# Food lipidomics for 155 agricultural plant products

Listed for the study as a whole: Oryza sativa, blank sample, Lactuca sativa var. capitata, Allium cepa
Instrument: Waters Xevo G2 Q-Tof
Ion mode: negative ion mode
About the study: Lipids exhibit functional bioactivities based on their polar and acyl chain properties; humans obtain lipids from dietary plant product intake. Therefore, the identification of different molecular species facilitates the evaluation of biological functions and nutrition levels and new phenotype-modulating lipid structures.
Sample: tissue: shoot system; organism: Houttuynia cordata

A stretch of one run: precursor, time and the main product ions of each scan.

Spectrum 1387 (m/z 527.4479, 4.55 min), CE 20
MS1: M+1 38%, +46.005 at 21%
ms2 <- data.frame(m_z = c(527.447, 315.195, 301.185, 414.306, 413.292, 161.060, 260.176, 371.269, 329.215, 357.251, 402.309, 314.198, 231.098, 245.151, 259.175, 399.276, 400.309, 385.276),
  h = c(999, 147, 38, 28, 26, 21, 20, 19, 19, 16, 16, 14, 13, 12, 12, 11, 11, 11))

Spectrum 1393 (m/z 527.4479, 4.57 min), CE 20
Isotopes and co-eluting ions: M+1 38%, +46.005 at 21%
ms2 <- data.frame(m_z = c(527.447, 315.199, 399.288, 316.197, 235.162, 400.265, 301.175, 413.323, 416.312, 372.261, 385.263, 259.175, 302.210, 343.220, 415.337, 245.146, 203.070, 485.375),
  h = c(999, 100, 92, 52, 45, 39, 29, 29, 26, 25, 23, 23, 22, 20, 18, 17, 17, 17))

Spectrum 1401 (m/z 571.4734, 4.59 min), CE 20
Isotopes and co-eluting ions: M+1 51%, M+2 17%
ms2 <- data.frame(m_z = c(571.478, 171.141, 389.340, 399.324, 401.305, 185.158, 249.188, 385.315, 417.339, 403.320, 400.333, 375.314, 525.470, 388.300, 221.194, 386.306, 250.195, 418.346),
  h = c(999, 278, 231, 210, 138, 131, 130, 126, 122, 115, 112, 92, 91, 82, 81, 75, 68, 60))

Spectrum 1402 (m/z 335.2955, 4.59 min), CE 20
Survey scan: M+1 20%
ms2 <- data.frame(m_z = c(181.159, 179.159, 155.003, 208.127, 307.293),
  h = c(999, 321, 186, 124, 119))

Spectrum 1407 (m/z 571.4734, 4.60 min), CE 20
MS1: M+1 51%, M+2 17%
ms2 <- data.frame(m_z = c(571.473, 399.331, 417.334, 171.138, 221.185, 389.347, 400.329, 525.460, 274.206, 375.327, 553.460, 249.194, 401.295, 404.321, 387.297, 526.526, 403.324, 385.305),
  h = c(999, 327, 231, 230, 206, 168, 126, 115, 111, 94, 87, 81, 67, 66, 63, 61, 54, 52))

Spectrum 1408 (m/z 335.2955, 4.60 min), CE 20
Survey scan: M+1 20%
ms2 <- data.frame(m_z = c(181.165, 182.159, 125.094, 179.142, 171.143, 156.891, 155.146, 262.956, 317.288, 195.138),
  h = c(999, 419, 152, 147, 138, 124, 119, 95, 95, 86))

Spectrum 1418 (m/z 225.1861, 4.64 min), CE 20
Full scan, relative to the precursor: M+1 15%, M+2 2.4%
ms2 <- data.frame(m_z = c(225.182, 179.141, 207.173, 181.166, 180.150, 182.154, 181.151, 183.170, 223.155),
  h = c(999, 39, 36, 31, 18, 10, 9, 8, 8))

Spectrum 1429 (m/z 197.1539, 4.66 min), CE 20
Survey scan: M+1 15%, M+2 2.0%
ms2 <- data.frame(m_z = c(197.156, 179.143),
  h = c(999, 62))

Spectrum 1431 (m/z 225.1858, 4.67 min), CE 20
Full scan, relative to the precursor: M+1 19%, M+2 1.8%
ms2 <- data.frame(m_z = c(225.189, 179.142, 184.176, 109.062),
  h = c(999, 319, 282, 141))

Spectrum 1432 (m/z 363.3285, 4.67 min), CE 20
ms2 <- data.frame(m_z = c(181.161, 210.202, 349.322, 294.253, 180.147, 176.844, 179.138),
  h = c(999, 515, 358, 326, 252, 221, 189))

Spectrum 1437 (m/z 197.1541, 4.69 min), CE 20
ms2 <- data.frame(m_z = c(197.152, 166.858, 154.139, 140.961),
  h = c(999, 259, 214, 170))

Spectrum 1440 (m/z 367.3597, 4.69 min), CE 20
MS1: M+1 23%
ms2 <- data.frame(m_z = c(367.359, 225.145, 184.142, 250.341),
  h = c(999, 66, 46, 31))

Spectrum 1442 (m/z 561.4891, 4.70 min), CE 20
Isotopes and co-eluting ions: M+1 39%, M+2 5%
ms2 <- data.frame(m_z = c(561.493, 517.494, 197.163, 518.494, 517.519, 533.427, 516.493, 516.460, 475.472, 225.186, 450.460, 499.492, 417.097, 520.476, 153.123, 488.484, 474.487, 515.506),
  h = c(999, 279, 273, 215, 117, 80, 77, 72, 52, 47, 44, 44, 40, 40, 39, 39, 37, 37))

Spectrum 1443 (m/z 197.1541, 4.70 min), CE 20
ms2 <- data.frame(m_z = c(197.155),
  h = c(999))

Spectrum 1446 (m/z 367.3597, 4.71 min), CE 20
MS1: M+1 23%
ms2 <- data.frame(m_z = c(367.364, 350.340, 125.453, 365.762),
  h = c(999, 113, 90, 85))

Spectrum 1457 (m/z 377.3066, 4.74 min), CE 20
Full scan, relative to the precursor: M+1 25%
ms2 <- data.frame(m_z = c(223.171, 195.176, 155.146, 171.124, 155.138, 224.184, 281.295, 209.200, 151.111, 197.152, 155.056, 221.162, 359.283, 222.163, 205.156, 196.146, 195.104, 181.165),
  h = c(999, 885, 536, 317, 237, 231, 206, 192, 173, 125, 114, 103, 103, 100, 97, 95, 92, 86))

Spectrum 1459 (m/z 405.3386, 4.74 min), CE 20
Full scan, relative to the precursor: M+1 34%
ms2 <- data.frame(m_z = c(405.337, 183.176, 251.205, 223.165, 223.202, 181.163, 152.116, 155.140, 224.181, 251.185, 109.028, 199.172, 224.202, 205.209, 249.182, 197.155, 195.163, 234.184),
  h = c(999, 310, 264, 186, 165, 145, 95, 82, 79, 77, 76, 65, 54, 50, 50, 36, 35, 34))

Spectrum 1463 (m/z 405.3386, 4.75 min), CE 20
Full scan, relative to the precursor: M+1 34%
ms2 <- data.frame(m_z = c(405.335, 223.171, 251.209, 223.204, 155.147, 183.171, 195.173, 177.162, 195.135, 222.169, 251.192, 387.367, 169.158, 209.190, 109.028, 196.178, 171.138, 170.161),
  h = c(999, 490, 245, 159, 153, 148, 138, 85, 73, 70, 69, 68, 54, 53, 45, 45, 35, 33))

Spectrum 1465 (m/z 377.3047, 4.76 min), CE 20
ms2 <- data.frame(m_z = c(195.172, 377.301, 223.167, 196.166, 223.185, 221.161, 360.341, 153.125, 175.069, 224.175, 155.141, 108.026, 181.159, 209.155, 205.254, 198.181, 195.198, 107.114),
  h = c(999, 901, 407, 313, 294, 279, 243, 218, 211, 208, 176, 173, 144, 122, 109, 106, 90, 86))

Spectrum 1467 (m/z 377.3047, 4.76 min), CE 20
ms2 <- data.frame(m_z = c(195.177, 223.169, 171.131, 155.148, 209.197, 360.293, 153.132, 359.295, 155.137, 221.148, 221.163, 172.155, 253.253, 156.054, 181.157, 183.177, 156.161, 177.160),
  h = c(999, 380, 148, 146, 126, 124, 106, 103, 86, 81, 73, 71, 58, 56, 53, 53, 50, 45))

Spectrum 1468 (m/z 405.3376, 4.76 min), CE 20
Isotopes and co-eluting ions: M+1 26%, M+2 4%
ms2 <- data.frame(m_z = c(405.341, 155.146, 251.200, 195.176, 223.167, 223.189, 387.330, 223.205, 309.321, 232.179, 156.156, 249.188, 199.172, 196.177, 195.137, 183.180, 388.337, 377.350),
  h = c(999, 490, 364, 301, 271, 149, 146, 135, 102, 100, 85, 82, 66, 66, 60, 55, 48, 43))

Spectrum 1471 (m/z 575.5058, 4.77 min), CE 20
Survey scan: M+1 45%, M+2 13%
ms2 <- data.frame(m_z = c(197.156, 225.185, 226.190, 136.085, 211.178, 198.166, 513.423, 156.888, 197.127, 295.338, 355.312, 197.170, 211.164, 408.082, 138.032, 125.022),
  h = c(999, 609, 475, 282, 282, 250, 218, 212, 212, 212, 205, 200, 192, 192, 160, 122))

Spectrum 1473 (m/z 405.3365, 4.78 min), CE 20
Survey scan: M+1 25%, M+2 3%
ms2 <- data.frame(m_z = c(405.341, 195.175, 251.204, 223.175, 223.204, 387.328, 153.124, 249.188, 221.158, 181.173, 224.174, 119.053, 233.181, 169.171, 252.202, 307.300, 309.314, 183.173),
  h = c(999, 361, 244, 229, 223, 126, 115, 98, 71, 54, 50, 47, 41, 40, 40, 38, 38, 36))

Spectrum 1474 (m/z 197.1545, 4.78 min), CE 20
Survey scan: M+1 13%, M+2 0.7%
ms2 <- data.frame(m_z = c(162.839, 153.120),
  h = c(999, 860))

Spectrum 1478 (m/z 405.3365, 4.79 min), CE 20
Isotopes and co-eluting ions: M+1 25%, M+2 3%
ms2 <- data.frame(m_z = c(405.339, 195.175, 223.172, 251.202, 223.206, 181.161, 155.146, 184.179, 252.211, 202.974, 249.181, 387.314, 153.128, 253.211, 168.143, 199.164, 197.772, 309.311),
  h = c(999, 227, 135, 116, 105, 83, 48, 43, 43, 41, 38, 35, 35, 29, 26, 24, 21, 20))

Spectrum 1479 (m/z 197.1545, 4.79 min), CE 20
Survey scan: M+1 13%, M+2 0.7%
ms2 <- data.frame(m_z = c(197.156, 197.138),
  h = c(999, 395))

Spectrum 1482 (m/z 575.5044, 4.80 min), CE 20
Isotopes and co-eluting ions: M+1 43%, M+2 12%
ms2 <- data.frame(m_z = c(197.155, 225.188, 211.169, 225.177, 212.167, 198.155, 225.262, 239.212, 402.294, 377.309, 560.425, 377.336, 226.183, 460.397, 558.451, 360.318, 251.197, 99.981),
  h = c(999, 960, 643, 473, 396, 199, 144, 103, 99, 88, 88, 56, 54, 54, 54, 47, 43, 39))

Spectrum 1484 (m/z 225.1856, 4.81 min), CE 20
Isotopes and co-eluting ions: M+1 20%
ms2 <- data.frame(m_z = c(181.155, 183.178, 207.180),
  h = c(999, 525, 356))

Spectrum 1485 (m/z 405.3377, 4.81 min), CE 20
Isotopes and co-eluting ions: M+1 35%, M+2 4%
ms2 <- data.frame(m_z = c(405.337, 155.142, 195.172, 221.155, 251.200, 183.181, 223.174, 196.180, 387.322, 223.202, 109.029, 171.156, 199.169, 181.165, 388.319, 249.200, 252.194, 209.187),
  h = c(999, 179, 174, 128, 111, 105, 102, 94, 92, 77, 36, 35, 35, 35, 25, 25, 25, 23))

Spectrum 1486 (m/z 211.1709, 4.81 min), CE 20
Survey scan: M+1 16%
ms2 <- data.frame(m_z = c(211.168, 194.159, 193.150, 152.106),
  h = c(999, 298, 283, 97))

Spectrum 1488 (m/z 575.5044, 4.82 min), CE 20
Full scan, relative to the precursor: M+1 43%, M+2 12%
ms2 <- data.frame(m_z = c(197.157, 211.168, 225.183, 225.195, 239.194, 198.153, 227.195, 212.163, 393.418, 471.458, 226.186, 175.090, 559.465),
  h = c(999, 696, 424, 150, 136, 134, 56, 54, 48, 45, 41, 35, 32))

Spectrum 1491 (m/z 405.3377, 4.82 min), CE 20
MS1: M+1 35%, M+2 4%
ms2 <- data.frame(m_z = c(405.339, 223.208, 251.197, 196.180, 223.170, 221.154, 195.178, 249.179, 181.157, 154.131, 309.313, 171.139, 155.143, 199.168, 183.182, 387.324, 184.189, 388.340),
  h = c(999, 232, 194, 156, 154, 78, 68, 66, 57, 56, 52, 50, 47, 42, 41, 40, 36, 33))

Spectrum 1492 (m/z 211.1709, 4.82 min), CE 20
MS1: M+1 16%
ms2 <- data.frame(m_z = c(160.871, 193.157, 193.147),
  h = c(999, 268, 185))

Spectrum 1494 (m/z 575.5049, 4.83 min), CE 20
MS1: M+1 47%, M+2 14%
ms2 <- data.frame(m_z = c(197.156, 225.185, 211.170, 198.159, 212.175, 559.469, 226.188, 184.137, 239.213, 531.509, 575.507, 471.476, 137.027, 199.173, 197.134, 225.211, 487.490, 108.034),
  h = c(999, 698, 649, 180, 173, 104, 77, 70, 59, 54, 48, 46, 36, 35, 29, 29, 27, 23))

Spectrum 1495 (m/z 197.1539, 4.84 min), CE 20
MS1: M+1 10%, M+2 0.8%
ms2 <- data.frame(m_z = c(197.153, 154.666, 153.126),
  h = c(999, 295, 269))

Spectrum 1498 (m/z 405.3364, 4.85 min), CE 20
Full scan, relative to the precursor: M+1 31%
ms2 <- data.frame(m_z = c(405.335, 223.209, 195.175, 155.143, 251.197, 249.182, 223.174, 181.160, 221.149, 387.322, 199.173, 387.347, 153.137, 309.326, 183.177, 119.051, 310.326, 309.309),
  h = c(999, 386, 361, 195, 166, 160, 152, 126, 113, 111, 103, 76, 72, 58, 57, 46, 38, 37))

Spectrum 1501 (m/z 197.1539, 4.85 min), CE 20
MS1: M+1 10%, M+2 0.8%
ms2 <- data.frame(m_z = c(162.840, 197.156),
  h = c(999, 719))

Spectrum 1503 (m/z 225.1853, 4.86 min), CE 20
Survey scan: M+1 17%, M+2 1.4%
ms2 <- data.frame(m_z = c(225.188, 182.166, 207.185),
  h = c(999, 94, 48))

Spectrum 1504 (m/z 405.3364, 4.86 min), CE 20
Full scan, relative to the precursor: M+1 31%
ms2 <- data.frame(m_z = c(405.335, 223.205, 223.168, 195.171, 387.329, 249.184, 156.149, 155.138, 183.174, 196.190, 122.041, 251.195, 134.036, 224.204, 184.178, 181.151, 252.202, 171.138),
  h = c(999, 390, 186, 153, 126, 99, 88, 87, 62, 60, 52, 48, 40, 40, 37, 36, 35, 33))

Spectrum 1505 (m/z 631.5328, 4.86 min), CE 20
ms2 <- data.frame(m_z = c(406.341, 433.380, 225.186, 405.357, 433.354, 434.362, 223.210, 137.059, 191.919, 251.237, 417.347, 226.194, 495.461),
  h = c(999, 756, 607, 461, 299, 275, 238, 210, 145, 117, 112, 84, 84))

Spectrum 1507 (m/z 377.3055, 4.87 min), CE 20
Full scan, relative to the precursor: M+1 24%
ms2 <- data.frame(m_z = c(195.171, 177.169, 223.168, 153.129, 155.146, 205.145, 359.299, 196.184, 124.132, 281.998, 359.270, 205.160, 360.284, 260.169, 281.283, 203.112, 349.029, 181.156),
  h = c(999, 772, 692, 353, 264, 203, 128, 121, 76, 73, 69, 67, 63, 56, 54, 50, 50, 43))

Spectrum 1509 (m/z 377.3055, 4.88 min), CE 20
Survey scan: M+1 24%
ms2 <- data.frame(m_z = c(223.173, 155.146, 195.148, 221.146, 195.174, 153.135, 171.140, 224.183, 359.307, 195.184, 156.155, 134.036, 172.142, 177.161, 197.144, 197.161, 196.174, 361.291),
  h = c(999, 833, 597, 453, 332, 320, 303, 244, 244, 152, 129, 119, 119, 111, 101, 93, 90, 86))

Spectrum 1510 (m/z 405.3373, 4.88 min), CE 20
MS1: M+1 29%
ms2 <- data.frame(m_z = c(405.338, 155.140, 181.161, 195.179, 387.328, 249.179, 251.201, 223.206, 309.316, 183.180, 153.131, 155.153, 199.168, 224.207, 172.142, 183.190, 207.159, 237.183),
  h = c(999, 319, 235, 150, 143, 132, 118, 115, 89, 83, 81, 69, 65, 62, 55, 55, 54, 54))

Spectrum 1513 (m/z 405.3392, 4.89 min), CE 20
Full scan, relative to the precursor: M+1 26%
ms2 <- data.frame(m_z = c(405.337, 387.324, 155.143, 223.168, 221.150, 249.187, 251.194, 195.176, 387.294, 223.201, 223.218, 195.187, 259.181, 124.043, 199.170, 309.308, 172.140, 183.180),
  h = c(999, 602, 494, 446, 266, 210, 202, 201, 201, 200, 148, 145, 145, 144, 139, 137, 100, 91))

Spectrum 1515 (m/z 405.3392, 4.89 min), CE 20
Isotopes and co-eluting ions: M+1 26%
ms2 <- data.frame(m_z = c(405.335, 223.173, 169.150, 249.182, 195.172, 251.204, 171.142, 195.144, 223.209, 223.162, 183.177, 197.136, 387.318, 398.405, 247.164, 245.150, 221.161, 147.054),
  h = c(999, 242, 116, 112, 99, 88, 77, 77, 69, 68, 63, 62, 55, 53, 47, 45, 42, 37))

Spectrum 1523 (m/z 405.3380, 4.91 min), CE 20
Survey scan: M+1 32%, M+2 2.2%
ms2 <- data.frame(m_z = c(405.342, 223.172, 195.168, 207.172, 183.169, 221.153, 387.327, 183.180, 388.336, 148.054, 251.193, 341.286, 195.143, 134.041, 360.302, 259.178, 249.195, 196.184),
  h = c(999, 509, 244, 229, 197, 151, 144, 124, 115, 114, 114, 114, 93, 83, 76, 71, 68, 65))

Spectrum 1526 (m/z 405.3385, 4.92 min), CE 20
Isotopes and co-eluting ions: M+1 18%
ms2 <- data.frame(m_z = c(405.340, 195.179, 147.040, 223.199, 155.140, 223.172, 183.176, 250.180, 169.165, 249.180, 195.171, 147.052, 252.212, 219.174, 224.209, 389.320, 360.303, 387.319),
  h = c(999, 265, 234, 209, 163, 138, 126, 120, 104, 100, 99, 92, 87, 82, 81, 77, 67, 67))

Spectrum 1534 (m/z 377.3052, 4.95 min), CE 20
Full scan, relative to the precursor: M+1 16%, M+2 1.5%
ms2 <- data.frame(m_z = c(377.309, 195.176, 223.166, 155.141, 224.166, 153.199, 281.294, 196.182, 169.159, 222.164, 221.146, 221.160, 109.032, 147.042, 359.292, 307.307, 148.058, 219.171),
  h = c(999, 365, 244, 228, 211, 192, 145, 141, 103, 98, 97, 96, 93, 77, 69, 61, 47, 45))

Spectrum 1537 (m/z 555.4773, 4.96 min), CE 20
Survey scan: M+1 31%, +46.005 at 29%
ms2 <- data.frame(m_z = c(555.478, 315.199, 343.231, 328.204, 427.308, 301.226, 316.210, 400.289, 441.341, 402.347, 273.181, 399.292, 357.248, 218.136, 419.078, 344.248, 342.207, 444.345),
  h = c(999, 77, 42, 41, 16, 16, 16, 14, 12, 11, 10, 10, 10, 9, 9, 9, 8, 8))

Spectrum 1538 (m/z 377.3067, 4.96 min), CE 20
ms2 <- data.frame(m_z = c(377.309, 155.141, 223.169, 221.148, 223.180, 195.180, 123.050, 171.137, 195.165, 169.153, 119.059, 156.148, 224.172, 196.185, 123.038, 153.136, 282.306, 177.160),
  h = c(999, 934, 840, 470, 436, 338, 223, 163, 152, 147, 127, 108, 105, 103, 91, 77, 77, 70))

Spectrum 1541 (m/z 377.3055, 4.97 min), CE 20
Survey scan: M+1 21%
ms2 <- data.frame(m_z = c(377.309, 195.181, 223.171, 221.155, 155.139, 171.135, 206.177, 153.137, 153.127, 224.171, 196.173, 224.182, 155.146, 179.147, 197.156, 109.027, 128.103, 176.019),
  h = c(999, 792, 291, 268, 255, 220, 154, 139, 132, 131, 122, 117, 108, 92, 75, 70, 69, 67))

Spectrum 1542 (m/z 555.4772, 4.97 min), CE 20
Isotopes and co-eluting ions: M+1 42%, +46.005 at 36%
ms2 <- data.frame(m_z = c(555.479, 315.192, 301.180, 316.198, 401.295, 343.225, 427.321, 329.219, 204.240, 217.123, 260.181, 545.681, 147.048, 304.204, 385.271, 302.195, 357.240, 371.259),
  h = c(999, 83, 34, 34, 29, 25, 20, 17, 17, 17, 17, 16, 16, 14, 14, 14, 13, 12))

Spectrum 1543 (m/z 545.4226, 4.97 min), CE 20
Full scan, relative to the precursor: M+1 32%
ms2 <- data.frame(m_z = c(125.026, 419.395, 545.423, 420.400, 422.411, 126.028, 151.003, 126.039),
  h = c(999, 208, 82, 74, 39, 33, 26, 22))

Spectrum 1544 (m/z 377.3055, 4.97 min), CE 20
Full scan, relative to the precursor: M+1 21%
ms2 <- data.frame(m_z = c(377.309, 223.169, 221.157, 359.290, 195.162, 195.176, 155.145, 155.134, 171.136, 196.177, 108.023, 153.128, 205.159, 177.164, 223.253, 153.143, 178.165, 147.041),
  h = c(999, 265, 213, 191, 185, 159, 141, 95, 86, 57, 53, 42, 40, 40, 38, 37, 37, 37))

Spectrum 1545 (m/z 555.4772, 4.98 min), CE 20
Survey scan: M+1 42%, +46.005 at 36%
ms2 <- data.frame(m_z = c(555.474, 315.197, 373.325, 427.263, 343.228, 427.328, 399.285, 329.213, 231.142, 401.353, 203.102, 161.063, 441.328, 259.169, 441.350, 245.164, 399.314, 413.302),
  h = c(999, 69, 46, 41, 29, 26, 22, 20, 18, 17, 13, 12, 11, 10, 10, 10, 9, 8))

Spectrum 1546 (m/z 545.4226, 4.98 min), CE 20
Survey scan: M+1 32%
ms2 <- data.frame(m_z = c(125.026, 545.426, 419.381, 420.353, 126.029, 123.050, 417.332, 420.404, 149.026, 421.400, 122.060, 125.073, 401.069),
  h = c(999, 255, 122, 109, 79, 63, 50, 47, 37, 30, 27, 23, 21))

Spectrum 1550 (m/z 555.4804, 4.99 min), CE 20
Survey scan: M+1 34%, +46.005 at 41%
ms2 <- data.frame(m_z = c(555.476, 427.322, 441.346, 343.224, 315.214, 315.193, 413.299, 301.179, 199.172, 329.208, 357.230, 155.150, 260.848, 303.194, 383.256, 287.202, 443.352, 260.179),
  h = c(999, 29, 28, 27, 23, 22, 20, 18, 17, 16, 14, 12, 12, 12, 11, 10, 10, 10))

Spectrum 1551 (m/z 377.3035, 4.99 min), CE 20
ms2 <- data.frame(m_z = c(359.292, 223.171, 195.168, 195.183, 360.312, 155.142, 171.145, 221.144, 156.126, 197.157, 109.025, 155.153, 151.123, 349.316, 361.303, 360.287, 335.283, 153.128),
  h = c(999, 960, 753, 653, 364, 290, 289, 271, 260, 239, 203, 164, 139, 139, 139, 121, 107, 96))

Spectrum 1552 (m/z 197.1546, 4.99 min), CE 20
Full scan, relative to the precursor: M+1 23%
ms2 <- data.frame(m_z = c(179.144, 160.880),
  h = c(999, 200))

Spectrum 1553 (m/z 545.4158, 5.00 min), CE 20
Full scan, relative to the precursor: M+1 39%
ms2 <- data.frame(m_z = c(125.026, 529.440, 126.044, 149.028, 515.476, 123.052, 419.387, 123.039, 419.367, 441.422, 151.005, 421.378, 545.421),
  h = c(999, 54, 41, 38, 36, 35, 35, 34, 34, 30, 23, 22, 20))
